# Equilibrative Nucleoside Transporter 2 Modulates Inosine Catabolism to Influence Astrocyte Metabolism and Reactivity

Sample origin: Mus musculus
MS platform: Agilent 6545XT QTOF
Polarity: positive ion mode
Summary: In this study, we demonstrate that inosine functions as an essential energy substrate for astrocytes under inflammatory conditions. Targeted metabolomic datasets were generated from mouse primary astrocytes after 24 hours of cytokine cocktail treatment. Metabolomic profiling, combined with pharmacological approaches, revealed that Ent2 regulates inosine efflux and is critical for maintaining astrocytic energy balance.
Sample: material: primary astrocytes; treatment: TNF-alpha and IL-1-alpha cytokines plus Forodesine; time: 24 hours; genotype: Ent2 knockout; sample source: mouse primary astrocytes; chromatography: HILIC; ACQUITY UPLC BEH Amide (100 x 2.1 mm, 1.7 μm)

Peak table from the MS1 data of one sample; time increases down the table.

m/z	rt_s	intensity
138.066	134	1.3e3
132.080	134	1.3e3
109.065	134	6.3e2
130.065	134	5.5e2
146.060	135	1.2e3
113.059	135	9.0e2
117.023	135	6.0e2
421.328	135	5.1e2
395.043	135	5.1e2
303.010	135	4.8e2
89.060	135	4.2e2
235.020	135	3.8e2
413.264	135	3.6e2
131.070	135	3.5e2
166.061	135	3.3e2
205.097	135	7.9e2
156.077	135	6.1e2
225.131	135	5.4e2
372.007	135	5.2e2
196.053	135	5.0e2
155.107	135	4.4e2
130.086	135	4.3e2
82.914	135	2.6e2
209.154	135	2.6e2
168.065	136	1.3e3
95.060	136	1.1e3
253.075	136	1.1e3
75.055	136	9.1e2
326.091	136	8.2e2
155.070	136	6.0e2
251.982	136	4.9e2
83.085	136	4.6e2
118.065	136	4.5e2
117.058	136	3.5e2
225.080	136	3.4e2
150.111	136	3.1e2
240.043	136	9.3e2
227.095	136	7.9e2
124.085	136	5.2e2
144.080	136	5.0e2
156.139	136	4.4e2
165.054	136	4.0e2
210.196	136	3.2e2
169.132	136	3.1e2
140.126	136	3.1e2
185.118	136	2.6e2
355.117	137	1.1e3
115.076	137	8.3e2
136.075	137	4.2e2
135.081	137	3.2e2
239.222	137	2.6e2
135.030	137	1.2e3
242.126	137	1.1e3
96.080	137	9.0e2
94.065	137	4.5e2
100.083	137	3.7e2
88.039	137	3.2e2
139.075	138	7.7e2
313.051	138	4.2e2
226.107	138	4.0e2
180.102	138	3.7e2
74.096	138	3.5e2
174.038	138	1.2e3
153.059	138	7.5e2
129.102	138	4.9e2
337.142	138	4.3e2
296.243	138	3.2e2
110.060	138	3.0e2
111.080	139	8.8e2
395.089	139	7.9e2
122.097	139	5.0e2
82.998	139	3.9e2
196.143	139	3.8e2
116.071	139	4.6e2
157.086	139	3.6e2
447.344	139	3.2e2
225.206	139	3.1e2
99.044	140	9.8e2
253.128	140	6.0e2
231.025	140	4.9e2
243.130	140	3.7e2
325.167	140	3.6e2
239.126	140	3.6e2
198.112	140	3.0e2
111.044	140	6.1e2
215.138	140	4.2e2
89.042	140	3.7e2
250.987	140	3.4e2
393.286	140	3.4e2
58.995	140	3.0e2
303.185	141	1.6e3
85.085	141	1.4e3
204.116	141	1.3e3
109.064	141	7.8e2
391.284	141	4.3e2
114.092	141	3.5e2
108.080	141	3.4e2
293.074	141	3.2e2
100.040	141	1.2e3
386.084	141	1.1e3
